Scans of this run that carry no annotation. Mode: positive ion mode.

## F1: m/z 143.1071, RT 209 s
(143.1081 85), (136.8266 85), (131.0727 81), (126.1001 54), (125.0941 82), (98.0631 81), (97.1028 70), (92.0897 48), (88.0208 100)

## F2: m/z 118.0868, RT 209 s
(118.0879 100), (115.9676 12), (107.5172 16), (99.9561 15), (88.7984 2), (77.6566 2)

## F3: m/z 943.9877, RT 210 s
(943.9946 46), (943.9824 100), (941.3962 57), (830.2069 41), (741.1812 54), (718.2036 34), (684.3610 38), (627.1951 34), (611.3549 53), (597.1301 34), (587.3047 55), (533.1118 34), (516.0833 34), (497.1879 43), (419.2444 54), (415.1272 39), (413.2257 50), (387.1335 47), (368.1894 47), (346.0868 34), (315.0760 34), (307.0576 40), (303.0404 40), (250.1587 38), (249.1128 42), (217.0870 34), (164.9309 48), (161.0302 46)

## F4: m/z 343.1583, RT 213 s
(341.2625 38), (327.1778 48), (326.3394 52), (326.0271 51), (325.0837 37), (310.7014 45), (307.1863 47), (301.9615 55), (293.1726 38), (292.1082 38), (291.1305 47), (279.1604 56), (269.1121 54), (267.1622 48), (267.1069 39), (265.1838 46), (263.2030 37), (257.1013 59), (249.1942 42), (235.0775 41), (183.1031 42), (176.8626 74), (173.1353 44), (165.1300 39), (163.0749 100), (160.1384 52), (133.0877 42), (119.0837 70)

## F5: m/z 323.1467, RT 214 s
(323.1474 100), (321.2422 20), (321.2173 18), (321.1522 26), (319.1541 23), (313.1593 22), (308.1872 27), (304.1730 32), (303.1615 36), (295.0956 25), (284.6847 28), (265.1353 19), (262.1528 26), (243.1683 22), (202.0808 24), (189.0471 24), (181.0458 24), (179.1011 28), (175.1300 20), (170.0998 16), (159.0761 17), (155.0674 24), (125.0975 23), (115.0723 21)

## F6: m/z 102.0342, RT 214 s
(100.0356 51), (99.5349 67), (90.5264 56), (88.0232 100)

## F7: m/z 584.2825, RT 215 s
(581.3842 59), (581.3527 36), (567.1879 55), (548.2686 38), (533.2402 49), (505.2478 44), (475.7614 38), (445.1962 35), (365.1935 36), (365.0225 41), (362.2173 33), (356.1816 37), (334.1136 46), (323.1334 34), (317.0728 47), (311.1432 39), (301.1021 40), (299.1150 38), (283.1505 37), (255.1766 31), (245.1128 36), (238.1201 36), (238.0864 38), (184.0720 100), (181.0511 32), (151.0377 46), (148.1239 55), (139.0493 42)

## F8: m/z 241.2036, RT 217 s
(241.2019 100), (207.1479 8), (201.1013 16), (195.1164 16), (186.9754 8), (163.1130 10), (151.1123 10), (151.0707 7), (149.1345 10), (141.1409 11), (140.0308 18), (139.1219 12), (131.1067 12), (124.1210 12), (123.1440 11), (123.1180 25), (111.0541 14), (95.0866 16)

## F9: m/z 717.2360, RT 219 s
(690.2238 25), (655.2473 22), (540.1296 18), (529.0479 20), (515.2163 16), (515.1757 17), (493.1710 20), (474.1495 19), (473.1890 17), (465.1456 17), (443.1933 16), (405.1868 16), (403.1845 15), (392.2072 15), (389.2012 16), (370.0722 17), (343.1049 18), (325.0981 19), (308.0720 17), (306.1107 27), (304.1625 17), (277.0851 17), (248.1754 17), (237.1578 23), (181.1046 19), (181.0478 100), (174.0635 15), (110.0717 20)

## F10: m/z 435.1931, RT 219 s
(433.2466 79), (426.7384 75), (419.2065 60), (418.2109 46), (417.2927 52), (417.2318 68), (417.2018 100), (412.2198 53), (409.1661 69), (403.2404 45), (401.1911 51), (397.2139 55), (387.1567 52), (381.2185 58), (362.1151 62), (361.2115 64), (309.1616 77), (286.1758 57), (264.1263 51), (263.1031 48), (241.1049 45), (231.1621 48), (183.1058 45), (166.0740 54), (140.0708 56), (137.0589 84), (129.0549 55), (127.0349 58)

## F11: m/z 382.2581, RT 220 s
(382.2538 39), (380.2681 33), (365.2882 100), (364.2403 34), (363.1860 47), (349.2409 32), (347.2118 37), (346.1494 35), (340.1653 50), (337.8192 33), (335.1935 42), (313.2611 59), (305.1757 47), (304.9986 38), (299.1801 46), (290.2086 33), (282.1344 31), (278.2113 37), (224.0632 37), (222.1806 52), (221.1063 54), (209.1154 45), (187.9989 60), (177.1059 49), (125.0908 47), (125.0285 37), (112.0788 48), (100.0395 46)

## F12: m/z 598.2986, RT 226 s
(598.3009 80), (581.3408 21), (577.0827 20), (567.4054 21), (562.2745 29), (559.2005 26), (538.2462 24), (505.8778 29), (500.2997 22), (430.7352 25), (315.1958 21), (303.1752 22), (294.0309 19), (293.1828 20), (280.0845 24), (257.0790 20), (247.1273 20), (231.1258 22), (213.1420 20), (185.0910 26), (184.0693 100), (177.0609 26), (176.0756 23), (167.0694 20), (163.0546 23), (162.0787 24), (137.0615 34), (124.9986 19)

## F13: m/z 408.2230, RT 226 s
(406.2559 48), (406.1837 47), (384.2558 49), (379.1021 61), (371.1514 73), (347.2175 53), (327.8531 78), (303.1752 59), (291.2254 69), (291.1508 54), (265.1417 47), (252.1307 63), (251.1277 51), (247.1273 50), (245.1374 51), (223.1328 59), (217.0868 70), (215.1230 100), (213.1565 46), (209.8692 65), (199.0570 53), (195.1081 74), (191.1026 49), (189.1099 81), (162.1319 70), (161.0983 70), (139.0468 54), (131.0976 54)

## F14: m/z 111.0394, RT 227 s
(100.0296 55), (99.0834 23), (99.0676 31), (99.0122 62), (96.0079 98), (93.0384 73), (87.0014 100), (78.0004 84)

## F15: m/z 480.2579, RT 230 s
(478.2301 51), (443.2646 40), (433.1690 36), (417.2603 35), (390.1118 54), (352.6524 41), (343.2228 48), (339.1213 40), (305.1238 35), (299.1597 43), (297.1104 40), (283.1667 100), (254.0632 35), (246.1160 35), (245.1476 39), (245.0692 35), (225.1478 50), (223.0587 39), (191.0724 38), (189.1237 41), (186.2016 49), (167.0515 40), (161.1084 37), (147.0733 40), (146.0986 51), (113.1357 38), (107.0704 40), (107.0457 34)

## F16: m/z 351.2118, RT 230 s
(351.2117 100), (349.1919 29), (335.2228 21), (334.2336 16), (333.3002 18), (333.2022 23), (333.0679 14), (331.2130 24), (301.1745 10), (297.1687 21), (293.1727 16), (277.1414 22), (235.1020 21), (211.1471 21), (205.1245 26), (173.0945 27), (159.1187 10), (151.0977 22), (121.0661 13), (101.0582 20)

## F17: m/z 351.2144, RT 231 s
(351.2114 100), (349.2485 12), (349.1986 16), (335.2228 15), (333.2929 16), (333.2094 13), (323.2299 21), (317.2108 20), (317.0445 15), (309.7982 22), (300.1989 13), (297.1790 15), (293.1489 12), (288.9300 17), (261.1013 15), (247.1181 19), (243.0815 13), (238.8416 14), (235.0959 12), (226.0884 15), (205.1586 18), (173.1494 16), (170.0479 15), (165.0892 16), (159.1162 20), (148.0852 16), (147.1143 13), (115.0744 17)

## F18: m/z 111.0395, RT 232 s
(99.0063 48), (98.5098 100), (97.0088 45)

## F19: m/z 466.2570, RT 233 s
(463.2783 71), (446.0439 57), (431.2307 47), (422.1965 56), (421.2657 54), (414.9570 73), (393.1844 53), (388.4252 56), (368.2122 47), (367.2089 60), (367.1487 53), (364.1874 69), (310.1517 61), (262.1464 49), (257.1407 60), (243.1230 49), (227.1293 68), (192.8876 57), (187.0979 59), (171.1020 66), (151.0701 55), (141.0726 64), (141.0489 52), (139.0563 74), (125.0975 49), (123.0823 100), (121.0420 57), (99.0419 61)

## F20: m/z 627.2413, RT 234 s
(625.3037 60), (625.2003 48), (611.2209 66), (608.3751 48), (567.3301 66), (557.2893 49), (430.1211 60), (409.1824 48), (321.0535 50), (297.1757 60), (294.0823 50), (281.1604 50), (277.2209 47), (263.0678 60), (257.1717 52), (243.0661 48), (239.0352 47), (210.0805 100), (209.0820 56), (202.0187 59), (191.0762 97), (186.9538 47), (184.1161 52), (181.0869 50), (181.0505 55), (179.0745 57), (167.0670 55), (81.0709 49)

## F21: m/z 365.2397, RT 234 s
(365.2432 40), (363.1866 48), (350.2018 51), (349.1669 50), (346.1423 33), (345.1555 35), (313.1910 41), (306.2089 65), (305.2080 100), (304.1211 34), (293.2068 41), (287.0847 33), (233.1189 29), (225.1598 44), (223.0914 33), (218.1545 44), (216.1273 38), (215.1815 52), (205.0790 39), (186.9212 29), (183.1100 38), (179.0639 40), (167.0979 35), (167.0644 46), (159.1037 45), (147.1144 39), (129.0911 35), (110.9871 46)

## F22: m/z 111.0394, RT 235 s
(108.0208 86), (87.1075 65), (87.0013 100)

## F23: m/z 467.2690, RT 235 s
(467.2750 100), (463.2229 31), (452.2795 25), (423.1899 25), (396.0951 27), (390.1395 24), (366.2924 27), (351.1646 29), (350.9114 26), (328.0802 25), (301.1712 29), (297.1072 25), (245.1562 28), (245.1218 26), (233.1008 29), (228.1287 31), (227.1297 31), (211.0981 33), (209.1099 26), (203.0316 38), (201.1156 24), (188.1000 30), (180.0869 34), (168.0397 32), (145.1056 29), (95.0627 27), (87.0407 33), (83.0844 30)

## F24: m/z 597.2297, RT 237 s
(595.3350 85), (594.3400 51), (582.3096 54), (576.3143 74), (532.9785 51), (525.2596 61), (521.2852 51), (479.2538 54), (465.2829 67), (393.9375 74), (323.0940 52), (318.6996 71), (307.1097 87), (306.1490 100), (283.1304 65), (261.1398 70), (227.1283 56), (203.1193 61), (198.0571 59), (191.1164 65), (191.0681 86), (185.0582 63), (183.0601 81), (179.0751 78), (175.1063 63), (164.0767 51), (121.0813 70), (107.9711 70)

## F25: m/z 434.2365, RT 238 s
(417.2112 94), (399.2382 78), (399.1958 67), (397.2744 77), (380.2834 79), (375.1753 97), (357.9543 64), (355.2140 92), (333.2128 66), (329.1140 100), (325.2377 67), (319.1325 81), (315.2310 86), (250.8223 99), (249.1565 75), (245.1437 89), (234.0909 71), (234.0088 68), (232.1332 86), (226.1211 75), (213.1166 84), (209.1211 84), (203.1389 71), (187.1222 67), (181.0723 78), (179.1089 77), (177.1191 84), (99.1151 84)

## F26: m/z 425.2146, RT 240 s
(425.2161 100), (423.2876 36), (409.3671 25), (406.0876 23), (393.2255 28), (391.2865 27), (389.2404 24), (350.2076 25), (285.1174 25), (270.2350 22), (264.1391 30), (263.1192 22), (245.1500 25), (239.1580 31), (209.0826 43), (203.1249 22), (194.0599 31), (165.1351 33), (165.0610 35), (153.0908 37), (121.1032 31), (119.0815 26), (109.0707 25), (102.1000 23), (102.0638 24), (99.0795 25), (95.0490 28), (89.0627 34)

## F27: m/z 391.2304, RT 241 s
(373.2225 73), (372.7117 42), (355.2182 44), (345.1884 39), (333.1185 38), (298.1185 45), (297.1925 42), (291.8975 39), (286.8318 41), (284.9361 38), (259.1902 39), (245.1353 42), (231.1204 100), (211.1094 43), (203.1220 44), (199.1300 48), (189.1126 45), (185.0855 40), (183.1407 61), (177.0927 41), (173.1127 45), (151.1049 39), (149.0246 62), (140.0519 43), (139.0740 58), (125.0974 50), (109.0666 43), (86.0955 49)

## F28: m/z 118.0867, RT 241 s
(118.5615 9), (118.4489 6), (118.2694 10), (118.0871 100)

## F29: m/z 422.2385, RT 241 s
(404.3828 32), (388.1978 37), (387.2082 49), (385.2167 100), (379.2801 34), (371.2585 34), (369.2809 38), (352.2529 40), (342.1554 34), (304.9291 34), (303.1578 37), (275.1394 45), (243.1185 38), (238.1108 36), (228.1375 31), (227.1237 33), (217.1467 33), (217.0575 38), (213.1071 36), (177.1244 37), (171.1019 53), (169.0125 46), (163.0698 36), (161.0957 40), (156.0839 34), (143.0699 40), (133.1083 35), (123.0779 38)

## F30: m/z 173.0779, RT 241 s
(173.0800 100), (137.9122 48), (119.0013 20), (114.0085 10), (113.9427 34), (105.0659 6)

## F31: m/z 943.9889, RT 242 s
(943.9940 100), (941.3281 28), (898.0747 34), (859.6929 33), (770.2690 43), (748.1403 30), (738.2229 28), (719.0555 42), (702.1668 32), (697.2501 28), (619.2094 42), (595.3383 36), (591.3337 32), (565.1675 30), (556.2707 29), (551.3259 31), (506.2040 42), (496.2747 30), (430.1370 29), (377.2425 34), (340.1414 28), (333.1293 34), (321.0709 32), (314.9169 42), (303.0851 42), (271.0623 28), (254.0725 36), (193.0835 27)

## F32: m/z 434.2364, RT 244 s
(432.3383 51), (432.2567 50), (432.2051 50), (419.2383 77), (415.2346 58), (414.2279 70), (413.2066 79), (386.2457 50), (381.2105 71), (379.1600 57), (359.1449 51), (316.1670 55), (312.9409 63), (300.1815 53), (293.2142 100), (287.1888 79), (245.1406 55), (227.1215 96), (205.0360 50), (190.0925 50), (189.1098 58), (173.1177 53), (171.1045 50), (164.0791 54), (156.0193 51), (139.1127 94), (134.0733 57), (80.0555 49)

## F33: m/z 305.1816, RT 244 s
(289.2272 34), (287.1383 39), (281.0501 11), (265.0930 46), (264.8989 19), (263.1223 55), (246.1563 47), (245.1500 100), (221.1092 36), (206.1906 41), (187.1494 49), (187.0080 28), (157.1113 43), (153.0022 26), (113.0574 36)

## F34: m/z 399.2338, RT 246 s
(399.2369 100), (397.2152 15), (388.2018 23), (383.1422 14), (381.2301 16), (377.6675 15), (377.2040 18), (365.2389 21), (363.1788 33), (362.8644 13), (339.0590 13), (337.2020 20), (329.2404 15), (327.2307 14), (313.1732 15), (294.9077 19), (291.1339 13), (289.1834 13), (278.0091 14), (259.1710 13), (249.9982 14), (167.0669 20), (166.0919 15), (149.0955 19), (137.0917 17), (134.9980 22), (125.0263 15), (99.0419 14)

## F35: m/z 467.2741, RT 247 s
(467.2705 100), (465.2453 33), (464.2301 33), (451.2777 33), (449.2618 40), (448.2801 27), (429.2554 30), (394.2690 27), (340.2240 30), (331.2056 26), (311.1782 27), (303.1025 30), (250.1114 32), (247.1243 32), (241.1080 41), (239.1427 29), (227.1261 36), (207.8639 47), (200.0681 32), (175.1194 30), (171.0968 30), (169.1185 37), (139.0499 82), (125.0975 36), (123.0514 35), (121.0374 34), (95.0471 30), (94.0690 34)

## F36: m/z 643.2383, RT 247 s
(643.2386 29), (641.7006 30), (641.3494 33), (579.1782 35), (566.1891 31), (501.2340 26), (417.1515 26), (410.1921 30), (408.2016 32), (337.2349 29), (335.1681 29), (331.1115 29), (322.2584 33), (303.1268 30), (296.1004 30), (267.1102 27), (220.0818 36), (217.1630 26), (207.1337 39), (205.1159 28), (191.0943 29), (191.0692 40), (181.0501 100), (164.1047 36), (161.0630 30), (159.1061 46), (149.0932 31), (148.0465 29)

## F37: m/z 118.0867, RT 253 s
(118.0884 100), (108.0806 25)

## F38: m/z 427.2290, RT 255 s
(427.2310 100), (425.2663 8), (410.1194 6), (409.2141 5), (396.1341 6), (395.2720 6), (366.2233 5), (363.1710 5), (357.2062 5), (347.1745 7), (309.0215 5), (295.2183 5), (281.1700 6), (267.1191 6), (266.1674 7), (261.1139 6), (245.1304 6), (221.1210 5), (217.1482 7), (212.0925 6), (211.0985 6), (199.0962 5), (187.9770 5), (185.1125 5), (182.0822 6), (177.1058 5), (165.1248 7), (127.0754 8)

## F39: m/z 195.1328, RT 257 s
(170.7953 65), (151.0928 40), (135.0419 100), (93.0690 39)

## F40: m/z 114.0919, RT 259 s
(114.0902 100), (87.0406 23)

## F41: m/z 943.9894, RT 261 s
(943.9860 100), (934.8380 15), (905.3220 13), (902.8175 15), (800.1371 15), (726.2863 14), (683.7574 22), (629.2575 16), (585.1143 20), (546.1849 15), (523.1248 18), (515.0673 14), (512.2739 14), (502.5478 14), (493.2896 14), (492.1604 13), (435.1239 15), (433.2101 13), (397.3340 22), (381.1214 19), (379.1292 16), (315.1146 13), (292.1013 18), (280.9469 13), (267.1297 13), (225.0642 14), (177.0504 14), (163.0749 14)

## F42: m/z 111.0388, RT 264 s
(99.0151 100), (97.0293 97), (88.0246 82)

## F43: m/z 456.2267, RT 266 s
(456.2269 100), (437.3078 38), (414.1028 38), (397.1637 36), (393.1763 38), (384.2247 34), (365.0072 38), (336.1588 38), (329.2151 43), (319.1646 33), (309.2105 38), (305.1479 39), (293.2203 48), (293.1828 37), (283.1605 38), (271.0658 32), (253.1355 31), (246.9180 36), (239.1374 66), (239.1254 33), (228.1345 43), (218.1191 33), (204.1348 34), (183.1031 38), (169.0849 44), (136.0695 32), (97.1008 52), (91.0548 32)

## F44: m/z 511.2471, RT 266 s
(511.2415 100), (509.3029 41), (509.2713 56), (496.3059 43), (492.4207 50), (473.2582 61), (470.1194 44), (458.2641 46), (453.9548 44), (452.0931 40), (442.1978 45), (428.1934 49), (401.1274 45), (379.2570 42), (339.2091 45), (326.3323 38), (323.1226 57), (311.1291 45), (307.0644 44), (293.1318 40), (267.1199 42), (265.9029 53), (253.1545 41), (253.0881 71), (190.0488 37), (151.0805 59), (123.0801 45), (85.0638 54)

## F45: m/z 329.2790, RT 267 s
(314.2471 17), (313.2058 41), (311.1746 38), (310.0115 38), (309.1965 33), (294.8326 15), (293.2159 67), (289.9242 56), (289.1766 43), (277.1876 48), (274.2959 46), (268.0727 48), (242.2174 5), (227.2201 37), (226.2214 38), (215.1376 43), (213.1565 52), (205.0475 46), (193.1278 36), (192.1069 28), (182.9148 52), (163.0571 18), (155.1416 41), (149.0608 100), (148.1239 36), (147.0853 40), (135.1181 44), (121.1272 44)

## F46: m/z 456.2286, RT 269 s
(456.2307 100), (454.2172 11), (453.2578 16), (448.2630 13), (441.3410 17), (439.8847 11), (438.1685 15), (424.7857 14), (419.2358 12), (415.2118 11), (414.0055 11), (413.1484 13), (400.2437 14), (359.1476 12), (309.1754 16), (308.8329 11), (285.1275 26), (257.1012 17), (237.1546 12), (235.0500 11), (228.1314 12), (213.1448 12), (212.1099 12), (211.0978 17), (189.1235 11), (155.0673 13), (137.1336 11), (121.0375 14)

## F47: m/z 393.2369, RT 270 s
(391.2062 61), (372.0633 64), (371.1398 52), (361.2227 82), (357.2401 54), (336.9500 13), (335.1825 45), (333.1584 81), (313.0289 67), (310.8906 64), (294.0513 64), (292.1658 77), (275.1789 55), (268.1443 75), (267.1036 47), (246.1532 48), (243.1371 82), (218.2306 76), (217.9165 58), (206.1563 66), (201.1605 52), (155.1094 75), (149.0252 61), (139.0515 39), (123.1220 75), (101.0461 100), (77.0394 90)

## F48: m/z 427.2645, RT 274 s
(411.2313 43), (411.1547 38), (409.2690 45), (395.3194 44), (395.2759 38), (393.2609 65), (388.2094 40), (384.2634 45), (358.2327 38), (355.1689 42), (354.9180 58), (333.2055 41), (285.0938 42), (276.1294 41), (273.1019 50), (269.1869 38), (245.1561 46), (235.0865 45), (234.0422 43), (211.1411 38), (184.0700 38), (183.1003 40), (177.0529 43), (173.1414 40), (171.1123 100), (114.0912 57), (101.0581 46), (99.0418 50)

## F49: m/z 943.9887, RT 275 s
(943.9891 100), (942.3414 22), (941.4852 26), (922.7937 24), (853.2181 26), (845.2236 18), (821.2151 21), (814.1606 25), (806.4081 19), (804.7830 23), (777.2479 18), (743.3146 20), (611.1924 21), (592.6738 26), (589.1558 18), (561.2850 18), (543.2665 21), (535.2847 17), (531.2632 26), (479.1363 25), (436.1778 28), (386.3201 18), (337.1180 21), (335.0771 27), (296.9801 19), (278.0919 22), (177.0186 22), (175.0826 24)

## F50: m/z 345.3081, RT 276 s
(345.3130 100), (320.1563 17), (312.2308 13), (311.2197 20), (311.1782 16), (309.2209 21), (309.1546 13), (309.1057 14), (302.0272 15), (281.1036 12), (278.9015 12), (264.1521 16), (259.1999 21), (255.2274 12), (248.8837 15), (241.2355 64), (240.2310 99), (199.1469 20), (184.1106 17), (173.1101 14), (165.1607 14), (163.1079 16), (163.0749 30), (157.1214 14), (146.1178 15), (140.0638 16), (135.0465 13), (107.0909 17)

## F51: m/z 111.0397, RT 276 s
(108.5358 54), (103.2219 24), (100.0296 13), (99.5133 51), (98.8817 16), (98.5122 100), (90.5226 67), (88.5008 46)

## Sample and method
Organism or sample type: Homo sapiens
Mass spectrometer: maXis
Study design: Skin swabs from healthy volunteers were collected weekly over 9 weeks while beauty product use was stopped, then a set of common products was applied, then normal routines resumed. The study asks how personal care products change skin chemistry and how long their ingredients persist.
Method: C18 positive ESI, maXis Q-TOF
Treatment: common beauty products applied
Material: skin swab, Arm
Time: week 6.5
Clinical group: healthy
Dataset: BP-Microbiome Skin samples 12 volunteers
